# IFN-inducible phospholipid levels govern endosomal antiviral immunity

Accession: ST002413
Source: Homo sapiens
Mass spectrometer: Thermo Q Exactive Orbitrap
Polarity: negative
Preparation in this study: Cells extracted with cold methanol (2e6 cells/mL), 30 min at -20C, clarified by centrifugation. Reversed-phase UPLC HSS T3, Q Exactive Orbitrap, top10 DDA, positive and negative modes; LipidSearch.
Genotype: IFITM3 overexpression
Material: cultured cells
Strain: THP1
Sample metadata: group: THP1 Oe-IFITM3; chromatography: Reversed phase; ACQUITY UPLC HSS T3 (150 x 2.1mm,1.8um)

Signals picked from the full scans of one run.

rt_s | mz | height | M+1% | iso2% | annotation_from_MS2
776 | 846.5301 | 2.6e5 | 44 | - |
776 | 832.5110 | 2.6e5 | - | - |
776 | 827.5218 | 1.8e5 | - | - |
780 | 842.5945 | 3.2e6 | 53 | 15 |
780 | 734.5150 | 2.8e6 | 44 | 12 |
780 | 688.4948 | 1.7e6 | 42 | 10 |
780 | 585.4867 | 4.7e5 | - | - |
780 | 492.3637 | 4.4e5 | - | - |
780 | 794.5399 | 4.0e5 | 36 | - |
780 | 1498.0848 | 2.6e5 | 65 | - |
780 | 934.6513 | 2.5e5 | 56 | - |
780 | 948.6656 | 2.4e5 | 52 | - |
780 | 283.1923 | 2.2e5 | 15 | - |
781 | 740.5264 | 7.9e6 | 46 | 12 |
781 | 714.5106 | 5.9e6 | 45 | 11 |
781 | 311.1697 | 2.2e6 | 19 | 5 |
781 | 325.1853 | 1.8e6 | 19 | 5 |
781 | 339.2008 | 1.3e6 | 18 | 4 |
781 | 819.5539 | 1.2e6 | 49 | 12 |
781 | 377.2741 | 9.0e5 | 21 | - |
781 | 297.1538 | 8.2e5 | 18 | 5 |
781 | 505.3768 | 8.2e5 | 35 | - |
781 | 391.2901 | 7.3e5 | 19 | - |
781 | 845.5696 | 7.2e5 | 47 | 13 |
781 | 158.9749 | 6.0e5 | - | - |
781 | 822.6165 | 4.3e5 | 61 | 22 |
781 | 792.5352 | 3.8e5 | - | - |
781 | 818.5502 | 2.9e5 | - | - |
781 | 394.2641 | 2.9e5 | 25 | - |
781 | 282.2083 | 2.3e5 | 15 | - |
781 | 850.5992 | 2.2e5 | 50 | - |
781 | 684.4997 | 2.1e5 | 44 | - |
781 | 700.4158 | 1.9e5 | 46 | 20 |
781 | 586.3290 | 1.9e5 | 41 | - |
781 | 822.5298 | 1.8e5 | 44 | - |
781 | 615.4976 | 1.7e5 | - | - |
783 | 910.5824 | 2.8e5 | 61 | - |
783 | 808.5141 | 2.1e5 | 54 | - |
784 | 896.5656 | 1.8e5 | - | - |
788 | 760.5285 | 3.4e5 | 48 | - |
792 | 722.5156 | 1.3e7 | 46 | 12 | C41H74NO7P [M-H]-
792 | 790.5411 | 2.5e6 | 53 | - | PE 40:6, C45H78NO8P [M-H]-
792 | 804.5202 | 3.1e5 | 44 | - |
792 | 1472.0651 | 2.0e5 | 101 | - |
792 | 1480.0792 | 1.7e5 | 99 | 53 |
793 | 785.5117 | 2.3e5 | 52 | 13 |
793 | 807.4948 | 1.7e5 | - | - |
799 | 774.5449 | 1.5e6 | 50 | - |
800 | 764.5510 | 6.8e5 | 43 | - |
800 | 710.5156 | 2.3e5 | 46 | 15 | C40H73NO7P-
801 | 393.3751 | 2.8e5 | 28 | - |
801 | 807.5534 | 2.5e5 | 54 | 17 |
804 | 702.5107 | 4.7e5 | 44 | 12 | C38H73NO8P-
807 | 772.5971 | 2.7e5 | 45 | - |
808 | 748.5311 | 2.0e7 | 48 | 15 | C43H75NO7P-
808 | 816.5208 | 6.7e5 | 50 | - |
808 | 811.5281 | 4.1e5 | 42 | 12 |
808 | 833.5096 | 3.0e5 | 40 | - |
808 | 786.6123 | 2.1e5 | 58 | - |
810 | 599.5026 | 2.1e6 | 39 | 9 |
810 | 582.5124 | 1.3e6 | 42 | 9 |
810 | 367.3591 | 1.2e6 | 26 | - |
810 | 728.5265 | 8.3e5 | 48 | 13 | PE 35:2, C40H76NO8P [M-H]-
810 | 596.5281 | 6.7e5 | 40 | - | C36H70NO5-
810 | 830.5360 | 5.7e5 | 48 | 17 |
810 | 734.5390 | 5.0e5 | 42 | - |
810 | 572.4835 | 4.1e5 | 42 | 28 |
810 | 1498.0697 | 2.8e5 | 94 | - |
810 | 864.6149 | 1.9e5 | 55 | - |
810 | 620.5394 | 1.9e5 | 44 | - |
811 | 854.5940 | 1.2e6 | 55 | - | PC 38:4, C46H84NO8P [M+HCOO]-
811 | 812.5841 | 9.8e5 | 51 | - | C44H82NO7P [M+HCOO]-
811 | 760.5544 | 8.8e5 | 42 | 70 |
811 | 880.6102 | 6.9e5 | 53 | - |
811 | 868.6101 | 6.1e5 | 51 | - | PC 38:4, C46H84NO8P [M+CH3COO]-
811 | 826.5998 | 4.5e5 | 58 | - |
811 | 894.6254 | 3.0e5 | 52 | - |
812 | 672.4999 | 1.2e6 | 45 | 11 |
812 | 786.5686 | 9.9e5 | 48 | - | C42H80NO7P [M+HCOO]-
812 | 800.5847 | 4.8e5 | 45 | - |
814 | 838.5995 | 1.4e6 | 51 | - | C46H84NO7P [M+HCOO]-
814 | 736.5297 | 9.3e5 | 46 | 12 |
814 | 852.6153 | 6.0e5 | 58 | - |
815 | 774.5706 | 5.5e5 | 44 | - |
816 | 792.5566 | 5.4e6 | 50 | 15 | PE 40:5, C45H80NO8P [M-H]-
816 | 369.1602 | 1.8e5 | 21 | - |
818 | 766.5418 | 8.4e6 | 47 | 13 |
818 | 698.5154 | 6.1e6 | 44 | 11 | C39H74NO7P [M-H]-
819 | 736.5555 | 4.7e5 | 29 | 7 |
819 | 834.5306 | 2.1e5 | 52 | - |
819 | 1458.0959 | 1.9e5 | 93 | 44 |
820 | 844.6100 | 5.0e6 | 52 | 15 | PC 36:2, C44H84NO8P [M+CH3COO]-
820 | 762.5714 | 2.5e6 | 45 | 10 |
820 | 776.5838 | 1.1e6 | 47 | - |
820 | 789.5873 | 8.7e5 | - | - |
820 | 848.5453 | 1.6e5 | 61 | 14 |
822 | 830.5945 | 1.1e7 | 52 | 15 | PC 36:2, C44H84NO8P [M+HCOO]-
822 | 802.5999 | 7.6e5 | 52 | - |
822 | 847.5849 | 6.9e5 | 52 | - |
822 | 872.5663 | 6.0e5 | - | - |
822 | 912.5983 | 4.6e5 | 58 | - |
823 | 804.5789 | 2.1e7 | 49 | 14 |
823 | 818.5946 | 9.4e6 | 49 | 14 |
823 | 1485.1153 | 2.0e5 | - | - |
823 | 754.5419 | 1.8e5 | - | - | C42H77NO8P-
824 | 788.5841 | 1.9e6 | - | - |
824 | 821.5694 | 1.4e6 | 53 | 15 |
824 | 886.5828 | 9.1e5 | 47 | - |
824 | 795.5534 | 3.0e5 | 66 | 28 |
826 | 778.5629 | 1.9e6 | 50 | 15 |
826 | 873.5689 | 3.2e5 | - | - |
826 | 900.5969 | 2.7e5 | 54 | - |
827 | 1484.1122 | 2.3e5 | - | - |
828 | 774.5456 | 3.8e6 | 51 | - | C45H77NO7P-
830 | 724.5313 | 4.8e6 | 45 | 11 |
831 | 898.5822 | 3.3e5 | 58 | - |
832 | 748.5574 | 1.9e5 | - | - |
834 | 775.6003 | 4.9e5 | - | - |
834 | 789.6172 | 1.7e5 | 46 | 17 |
835 | 1476.1062 | 1.9e5 | 96 | 42 |
836 | 716.5263 | 7.1e6 | 45 | 11 | PE 34:1, C39H76NO8P [M-H]-
836 | 784.5148 | 2.2e5 | 43 | - | C40H76NNaO10P-
836 | 381.3749 | 1.8e5 | 25 | - |
838 | 828.6157 | 2.6e5 | - | - |
839 | 798.5298 | 1.7e5 | 48 | - |
843 | 814.5997 | 6.2e5 | 47 | - |
843 | 810.5306 | 5.0e5 | 51 | 14 |
845 | 742.5421 | 1.4e7 | 47 | 13 |
845 | 686.5155 | 4.5e5 | 49 | 12 | C38H74NO7P [M-H]-
845 | 824.5456 | 3.8e5 | 52 | - |
846 | 805.5412 | 2.6e5 | 66 | 24 |
846 | 827.5207 | 1.9e5 | 47 | - |
851 | 856.6100 | 5.5e5 | 52 | - | PC 38:3, C46H86NO8P [M+HCOO]-
851 | 870.6261 | 2.5e5 | 56 | - | PC 38:3, C46H86NO8P [M+CH3COO]-
853 | 712.5316 | 6.2e5 | 44 | 11 | C40H76NO7P [M-H]-
856 | 768.5579 | 2.7e6 | 49 | 14 |
857 | 776.5622 | 7.6e6 | 51 | - | C45H79NO7P-
857 | 858.5661 | 2.9e5 | 55 | - |
857 | 844.5504 | 2.7e5 | 47 | - |
857 | 813.5443 | 2.1e5 | 44 | - |
857 | 839.5586 | 1.6e5 | 42 | - |
858 | 750.5469 | 8.7e6 | 48 | 13 | C43H77NO7P-
858 | 818.5385 | 3.3e5 | 48 | 7 |
858 | 832.5512 | 3.1e5 | 54 | 11 |
858 | 835.5253 | 2.0e5 | - | - |
860 | 792.5820 | 3.6e5 | - | - |
862 | 738.5475 | 3.3e5 | 48 | 11 | C42H78NO7P [M-H]-
865 | 794.5762 | 4.1e5 | 45 | 12 | PE 40:4, C45H82NO8P [M-H]-
865 | 793.5847 | 1.8e5 | - | - |
869 | 730.5424 | 1.2e6 | 43 | 12 | PE 35:1, C40H78NO8P [M-H]-
871 | 1192.7989 | 2.9e5 | 64 | 27 |
871 | 1178.7832 | 2.5e5 | 69 | 28 | C61H112NO20-
871 | 756.5578 | 1.6e5 | 58 | - |
872 | 627.5344 | 3.1e5 | 42 | - |
872 | 854.6314 | 1.8e5 | 53 | - |
872 | 610.5440 | 1.6e5 | 45 | - |
873 | 840.6159 | 3.3e5 | 51 | - | C46H86NO7P [M+HCOO]-
878 | 700.5316 | 7.1e6 | 43 | 10 | C39H75NO7P-
878 | 768.5197 | 3.4e5 | 44 | 14 |
879 | 1166.7832 | 2.7e5 | 63 | 24 | C60H112NO20-
879 | 1152.7672 | 2.5e5 | 75 | 27 |
879 | 763.5277 | 2.1e5 | 46 | 14 |
879 | 866.6318 | 2.0e5 | - | - |
880 | 782.5353 | 3.2e5 | 44 | 10 |
880 | 785.5102 | 2.1e5 | 35 | - |
883 | 395.3907 | 5.0e5 | 27 | - |
885 | 794.5358 | 2.6e5 | 54 | - | C42H78NNaO9P-
886 | 726.5474 | 5.6e6 | 45 | 12 | C41H78NO7P [M-H]-
886 | 789.5441 | 1.8e5 | 20 | - |
886 | 811.5266 | 1.7e5 | 50 | - |
887 | 808.5523 | 2.6e5 | 46 | - |
890 | 1030.7456 | 2.1e5 | 58 | 25 |
890 | 1016.7298 | 2.0e5 | 58 | 22 |
890 | 776.5865 | 1.9e5 | 56 | - |
893 | 807.5920 | 4.1e5 | 45 | 13 |
894 | 858.6262 | 4.5e5 | 55 | - | PC 38:2, C46H88NO8P [M+HCOO]-
896 | 790.5999 | 3.1e6 | 49 | 12 |
896 | 752.5628 | 2.5e6 | 49 | 13 | C43H80NO7P [M-H]-
896 | 804.6156 | 1.6e6 | 50 | 13 |
896 | 872.6027 | 2.3e5 | 54 | 17 |
898 | 764.5847 | 5.2e5 | 44 | - |
898 | 849.6006 | 4.1e5 | 49 | - |
898 | 872.6430 | 2.2e5 | 57 | - |
898 | 831.6354 | 2.1e5 | - | - |
900 | 914.6143 | 2.9e5 | - | - |
900 | 1004.7298 | 2.7e5 | 65 | 19 |
900 | 990.7139 | 2.5e5 | 65 | 24 |
901 | 832.6105 | 3.7e6 | 52 | - |
901 | 846.6261 | 1.9e6 | 49 | - | PC 36:1, C44H86NO8P [M+CH3COO]-
901 | 816.6157 | 9.3e5 | 49 | - | C44H86NO7P [M+HCOO]-
901 | 665.5389 | 2.4e5 | 43 | - |
901 | 639.5230 | 2.0e5 | 43 | - |
902 | 744.5579 | 1.0e7 | 45 | 12 |
902 | 812.5468 | 4.9e5 | 50 | 16 |
902 | 826.5616 | 4.3e5 | 52 | - |
902 | 807.5533 | 2.6e5 | - | - |
902 | 829.5361 | 2.4e5 | 42 | 12 |
904 | 830.6320 | 4.3e5 | - | - |
904 | 915.6176 | 1.7e5 | - | - |
908 | 778.5740 | 4.3e5 | 50 | - |
